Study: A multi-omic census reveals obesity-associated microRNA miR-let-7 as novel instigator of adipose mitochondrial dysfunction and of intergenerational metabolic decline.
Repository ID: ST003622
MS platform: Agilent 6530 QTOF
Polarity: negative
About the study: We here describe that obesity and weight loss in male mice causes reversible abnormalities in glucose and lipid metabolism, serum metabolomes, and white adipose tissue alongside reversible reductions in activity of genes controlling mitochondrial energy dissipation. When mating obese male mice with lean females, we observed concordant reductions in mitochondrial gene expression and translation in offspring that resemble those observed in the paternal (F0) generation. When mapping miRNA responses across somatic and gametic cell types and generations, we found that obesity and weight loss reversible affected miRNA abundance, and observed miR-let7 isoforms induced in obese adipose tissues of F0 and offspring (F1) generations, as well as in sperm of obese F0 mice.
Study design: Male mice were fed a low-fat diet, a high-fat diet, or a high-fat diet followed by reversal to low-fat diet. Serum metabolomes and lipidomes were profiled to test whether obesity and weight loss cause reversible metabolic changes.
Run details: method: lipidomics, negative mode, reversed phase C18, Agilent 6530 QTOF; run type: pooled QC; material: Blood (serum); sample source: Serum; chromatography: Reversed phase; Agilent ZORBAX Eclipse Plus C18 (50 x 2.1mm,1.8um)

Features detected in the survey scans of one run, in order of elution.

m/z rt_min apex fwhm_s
156.9927 0.78 3.2e3 5
827.4907 0.78 2.9e3 4
169.1230 0.78 1.5e3 3
271.2276 0.79 4.1e3 4
239.1641 0.79 2.8e3 3
785.4650 0.79 2.2e3 5
587.3781 0.79 2.8e3 4
257.1759 0.79 2.4e3 3
543.3524 0.79 2.2e3 3
783.4643 0.79 4.6e3 5
59.0772 0.79 2.9e3 217
113.0712 0.80 1.8e3 5
584.3222 0.80 4.3e3 12
561.1514 0.80 2.3e3 4
295.2269 0.80 1.7e3 5
215.0339 0.80 1.5e3 6
807.5086 0.81 9.6e3 5
68.9966 0.81 4.7e3 6
323.1847 0.81 3.2e3 5
277.1816 0.81 2.2e3 4
784.4673 0.81 2.2e3 5
241.1813 0.81 1.2e4 3
325.1847 0.81 4.3e3 4
293.0503 0.81 1.6e3 4
248.9608 0.82 6.3e3 4
739.4385 0.82 5.4e3 6
526.3149 0.82 2.8e3 3
763.4824 0.82 1.2e4 5
572.3214 0.82 2.8e3 16
625.1633 0.82 2.2e3 6
309.1835 0.82 1.4e3 4
233.1529 0.83 2.6e3 4
225.0036 0.83 2.0e3 2
741.4374 0.84 2.2e3 6
962.0238 0.84 1.9e3 5
174.0023 0.84 1.9e3 13
1162.1790 0.84 1.7e3 3
719.4562 0.85 1.2e4 6
1080.9768 0.86 2.4e3 5
963.0055 0.86 1.9e3 5
968.0039 0.86 1.6e3 5
1062.0164 0.86 8.8e3 8
981.7444 0.86 3.2e3 2
983.3642 0.86 1.9e3 5
695.4111 0.86 5.0e3 9
1040.0348 0.86 3.8e3 8
978.9770 0.86 3.2e3 5
994.0318 0.86 2.9e3 10
996.0111 0.86 2.4e3 4
980.0164 0.87 5.6e6 8
1033.9866 0.87 1.5e5 8
981.2611 0.87 1.1e5 5
955.9701 0.87 8.9e4 5
983.0103 0.87 5.4e4 5
805.9839 0.87 3.9e4 8
965.9986 0.87 3.4e4 8
981.6199 0.87 6.8e3 5
1079.9758 0.87 6.8e3 5
720.4590 0.87 5.1e3 6
600.3308 0.87 2.0e3 11
1024.0381 0.87 1.8e3 5
337.2060 0.87 1.7e3 3
1010.0245 0.87 6.4e3 8
1011.0223 0.87 2.1e3 7
675.4289 0.89 9.3e3 9
171.1383 0.89 7.3e3 9
651.3851 0.89 4.4e3 8
576.3292 0.89 3.5e3 10
253.1417 0.89 2.6e3 9
552.3286 0.92 1.8e4 8
143.9919 0.92 3.4e3 14
225.0016 0.92 2.1e3 9
195.1398 0.92 1.6e3 11
381.2277 0.92 1.5e3 10
201.0365 0.96 4.8e3 48
89.0249 0.96 3.7e3 30
387.0258 0.96 3.6e3 19
339.2005 0.96 3.3e3 9
463.0110 0.96 2.7e3 16
540.3234 0.96 2.2e3 14
291.0077 0.96 1.6e3 13
253.0313 0.96 1.6e3 27
150.9993 0.96 1.5e3 15
375.1820 0.96 1.5e3 21
171.0277 1.00 1.9e4 24
194.9891 1.00 1.0e4 20
127.0015 1.00 5.4e3 38
297.2434 1.00 3.4e3 14
216.9344 1.00 2.7e3 40
179.0559 1.00 2.3e3 26
218.9321 1.00 1.8e3 36
379.2456 1.00 1.6e3 12
269.0875 1.00 1.5e3 19
587.3627 1.04 1.0e4 8
68.9963 1.04 4.7e3 92
586.3616 1.04 2.7e3 6
736.3345 1.04 2.5e3 10
504.3081 1.04 2.4e3 10
181.0717 1.04 2.0e3 43
113.0716 1.04 1.7e3 41
529.3228 1.04 1.7e3 13
578.3455 1.06 2.1e5 10
602.3452 1.06 8.5e4 13
626.3444 1.06 3.1e4 13
500.2800 1.06 2.9e4 8
476.2768 1.06 1.8e4 10
660.3484 1.06 9.7e3 10
1097.6757 1.06 5.5e3 10
1121.6755 1.06 4.6e3 10
606.2891 1.06 2.5e3 13
1145.6747 1.06 2.5e3 8
343.2278 1.06 2.3e3 6
502.2877 1.06 1.9e3 15
708.3504 1.06 1.7e3 13
528.3099 1.06 1.5e3 17
742.3521 1.06 1.5e3 8
524.2773 1.10 2.6e4 11
543.3351 1.10 1.5e4 10
197.1544 1.10 7.9e3 8
684.3480 1.10 4.1e3 13
119.1255 1.10 2.6e3 55
269.2133 1.10 2.6e3 8
143.0225 1.10 1.8e3 68
566.3432 1.10 1.6e3 13
499.3077 1.13 2.1e4 11
445.1992 1.13 9.6e3 110
319.2178 1.13 5.8e3 18
291.1981 1.13 1.6e3 27
223.1705 1.17 1.0e4 14
498.3109 1.17 5.0e3 13
1073.6769 1.17 2.2e3 11
630.3628 1.17 1.7e3 9
554.3467 1.21 3.7e5 9
455.2818 1.21 2.4e4 11
1049.6785 1.21 1.6e4 9
636.3487 1.21 1.5e4 11
452.2762 1.21 8.7e3 19
712.3429 1.21 4.5e3 9
480.3099 1.21 4.4e3 13
305.1712 1.21 2.5e3 14
234.9758 1.21 2.3e3 27
292.0292 1.21 1.7e3 28
452.2777 1.25 2.4e4 11
604.3591 1.25 1.3e4 18
1075.6924 1.25 3.6e3 11
586.3375 1.25 2.3e3 9
1594.0120 1.25 1.6e3 9
411.2558 1.28 1.4e4 9
410.2579 1.28 2.7e3 9
235.1708 1.28 2.2e3 14
295.2280 1.28 1.6e3 14
199.1702 1.31 1.1e4 10
239.0600 1.31 6.6e3 10
513.3212 1.31 1.9e3 10
301.0030 1.31 1.5e3 35
580.3612 1.36 1.3e5 13
662.3636 1.36 8.7e3 13
1101.7075 1.36 2.4e3 8
738.3530 1.36 2.3e3 13
744.3644 1.36 2.2e3 15
299.2574 1.36 1.7e3 13
489.2760 1.41 6.6e3 12
478.2937 1.41 6.3e3 12
271.2286 1.41 2.3e3 18
498.2902 1.41 2.2e3 9
568.3584 1.46 4.2e3 12
540.3658 1.46 1.8e3 9
473.2816 1.51 6.6e3 9
606.3745 1.56 2.4e3 16
249.1862 1.61 5.5e3 10
225.1861 1.67 1.4e4 16
489.2767 1.67 6.1e3 13
248.9603 1.67 3.4e3 32
307.1890 1.67 2.8e3 10
341.2684 1.78 2.1e3 11
355.2272 1.80 1.9e3 4
499.1708 1.81 2.4e3 64
828.3860 1.83 1.5e3 10
218.9331 1.83 1.5e3 34
582.3776 1.85 2.1e5 8
664.3800 1.85 1.2e4 8
413.2907 1.85 7.1e3 7
1105.7402 1.85 6.1e3 7
740.3665 1.85 3.6e3 9
746.3824 1.85 3.4e3 10
508.3394 1.85 2.7e3 9
275.2003 1.85 1.9e3 7
558.3318 1.85 1.8e3 11
1187.7430 1.85 1.7e3 7
232.9781 1.85 1.6e3 8
636.3473 1.85 1.4e3 10
251.2010 1.93 3.3e3 8
400.1449 1.93 1.5e3 21
225.0015 1.94 1.6e3 26
113.0718 1.96 1.7e3 7
480.3089 1.98 1.1e4 7
562.3125 1.99 1.9e3 7
481.3117 2.00 3.1e3 8
608.3915 2.06 3.5e3 10
313.0791 2.10 2.0e3 8
227.2018 2.12 6.7e4 7
309.2037 2.12 1.1e4 7
391.2081 2.12 3.4e3 7
239.0588 2.12 3.4e3 9
473.2095 2.14 1.8e3 8
156.9925 2.16 3.2e3 176
421.1562 2.22 1.6e3 38
389.2901 2.25 2.4e3 22
277.2172 2.29 3.8e4 11
359.2194 2.29 5.3e3 11
441.2283 2.29 1.6e3 7
301.2170 2.35 4.3e3 9
596.3925 2.36 2.0e3 12
156.9910 2.42 2.9e3 16
293.1800 2.42 1.9e3 36
253.2181 2.44 3.8e5 9
465.3039 2.44 6.7e4 11
335.2205 2.44 5.4e4 9
417.2230 2.44 1.8e4 9
547.3058 2.44 9.8e3 11
415.3060 2.44 8.4e3 11
529.4218 2.44 5.1e3 9
611.4244 2.44 4.4e3 9
411.2055 2.44 3.1e3 9
493.2099 2.44 3.0e3 9
389.1932 2.44 2.5e3 11
581.2304 2.44 2.0e3 11
657.2126 2.44 1.8e3 8
550.2870 2.44 1.8e3 12
338.1991 2.44 1.8e3 7
500.2281 2.44 1.7e3 10
577.3169 2.44 1.6e3 8
391.2590 2.47 1.9e3 8
499.1709 2.56 2.0e3 27
421.1606 2.57 1.5e3 18
241.2173 2.65 8.3e3 10
467.3170 2.65 2.8e3 8
113.0717 2.65 1.5e3 23
695.3101 2.71 4.7e3 8
309.1770 2.73 1.7e3 48
663.4556 2.78 1.0e4 6
525.2412 2.78 7.8e3 8
415.2100 2.78 4.2e3 10
519.2250 2.78 3.0e3 8
391.2454 2.78 1.6e3 9
665.4361 2.78 1.5e3 6
279.2336 2.81 6.5e5 8
327.2333 2.81 1.2e5 6
361.2360 2.81 9.8e4 8
736.5182 2.81 5.6e4 6
443.2381 2.81 2.5e4 6
409.2358 2.81 2.1e4 6
581.4537 2.81 1.2e4 6
629.4536 2.81 6.4e3 6
610.4070 2.81 5.1e3 9
818.5206 2.81 4.2e3 9
491.2397 2.81 4.2e3 9
437.2221 2.81 4.1e3 8
711.4550 2.81 3.9e3 6
745.4598 2.81 3.7e3 6
364.2147 2.81 2.7e3 10
607.2436 2.81 2.6e3 10
377.2112 2.81 2.4e3 8
606.4542 2.81 2.3e3 5
601.2258 2.81 1.8e3 9
282.2462 2.81 1.8e3 6
683.2300 2.81 1.5e3 6
573.2405 2.81 1.5e3 6
303.2332 2.83 1.5e5 7
385.2356 2.83 2.6e4 7
467.2380 2.83 5.0e3 7
549.2409 2.83 1.7e3 7
267.2328 2.86 9.7e3 11
489.2774 2.86 2.1e3 46
349.2352 2.86 1.5e3 11
445.1995 2.90 6.3e3 18
762.5338 2.90 3.5e3 10
313.0779 2.95 4.0e3 9
339.2345 3.00 1.6e4 10
605.4057 3.00 3.0e3 5
323.2208 3.00 1.6e3 10
329.2483 3.01 1.7e4 14
577.2269 3.01 3.3e3 7
255.2337 3.03 8.0e5 10
337.2360 3.03 1.3e5 10
419.2388 3.03 4.9e4 10
615.4573 3.03 1.6e4 7
501.2412 3.03 1.5e4 10
533.4538 3.03 1.5e4 7
697.4587 3.03 7.3e3 7
413.2224 3.03 6.9e3 7
583.2452 3.03 4.7e3 10
495.2241 3.03 4.7e3 10
391.2070 3.03 4.0e3 7
353.2097 3.03 3.8e3 10
779.4656 3.03 3.7e3 7
691.4445 3.03 3.1e3 7
411.2506 3.03 3.0e3 14
367.2460 3.03 2.4e3 4
773.4485 3.03 2.2e3 7
659.2306 3.03 2.2e3 10
435.2148 3.03 2.0e3 4
116.9724 3.03 1.9e3 29
855.4513 3.03 1.9e3 7
665.2468 3.03 1.5e3 7
1176.2334 3.03 1.5e3 7
417.3203 3.11 1.8e3 19
387.2500 3.16 2.9e3 19
537.3780 3.16 2.6e3 10
588.4302 3.16 2.6e3 11
309.1757 3.16 1.4e3 42
590.4444 3.20 7.2e3 24
119.1251 3.20 3.1e3 172
201.0356 3.20 2.6e3 115
1202.2466 3.20 2.2e3 8
276.9919 3.20 1.9e3 144
281.2494 3.23 1.2e6 8
363.2521 3.23 2.0e5 8
445.2538 3.23 5.4e4 8
585.4856 3.23 3.1e4 8
527.2576 3.23 1.6e4 8
439.2380 3.23 6.7e3 8
417.2234 3.23 5.8e3 8
609.2605 3.23 5.1e3 8
743.4739 3.23 3.7e3 11
447.2627 3.23 2.5e3 16
349.2359 3.23 1.9e3 10
685.2476 3.23 1.9e3 10
622.3826 3.23 1.7e3 11
691.2618 3.25 1.7e3 10
764.5498 3.33 1.8e4 10
846.5500 3.33 1.9e3 10
560.4342 3.38 2.1e4 11
331.2643 3.38 1.6e4 11
269.2488 3.38 8.6e3 14
572.4344 3.38 2.5e3 13
351.2471 3.38 1.6e3 19
602.4447 3.43 9.7e3 11
604.4600 3.47 2.5e4 10
307.2633 3.47 1.3e4 10
776.4976 3.51 2.7e3 5
113.0725 3.51 1.6e3 27
1370.7776 3.55 1.9e3 8
574.4508 3.55 1.4e5 8
656.4530 3.55 4.9e3 8
295.2644 3.55 4.4e3 8
586.4502 3.60 4.9e3 11
499.1722 3.60 1.5e3 22
616.4602 3.60 9.7e3 12
545.0136 3.60 1.5e3 84
618.4761 3.61 3.3e4 9
357.2801 3.64 1.6e3 11
283.2651 3.70 2.2e5 9
365.2668 3.70 3.3e4 9
447.2700 3.70 1.0e4 11
529.2743 3.70 4.1e3 7
611.2786 3.70 1.9e3 6
441.2528 3.70 1.9e3 9
523.2565 3.70 1.8e3 6
419.2382 3.70 1.7e3 13
369.3005 3.74 1.4e4 7
451.3038 3.74 2.4e3 7
588.4666 3.85 1.1e5 9
309.2799 3.85 4.1e4 9
391.2823 3.85 5.1e3 8
600.4664 3.85 2.9e3 18
670.4689 3.85 2.8e3 9
473.2841 3.85 1.7e3 11
521.3837 3.89 1.0e4 9
630.4781 3.89 3.4e3 11
632.4914 3.95 9.0e3 10
641.4082 4.00 4.5e3 8
469.0284 4.00 2.0e3 84
239.0899 4.00 1.7e3 28
733.5497 4.02 3.4e3 8
387.0258 4.03 4.6e3 109
614.4816 4.03 3.7e3 11
833.5169 4.08 2.8e4 7
297.2780 4.08 2.3e3 11
915.5235 4.08 1.8e3 10
666.4703 4.08 1.5e3 10
857.5183 4.15 1.0e5 10
602.4814 4.15 2.8e4 10
881.5193 4.15 8.5e3 10
939.5209 4.15 6.5e3 10
759.5641 4.19 1.7e4 10
841.5671 4.19 2.3e3 13
174.0025 4.24 1.5e3 38
883.5339 4.26 4.9e4 10
745.5038 4.26 4.4e3 9
965.5363 4.26 3.0e3 7
747.5624 4.29 5.9e3 8
465.3075 4.29 2.8e3 19
1063.6888 4.34 1.7e3 7
239.0931 4.36 1.7e3 21
499.1715 4.36 1.6e3 55
616.4957 4.37 2.5e3 9
835.5340 4.37 7.3e3 9
143.9917 4.37 2.6e3 49
871.5330 4.42 5.5e3 7
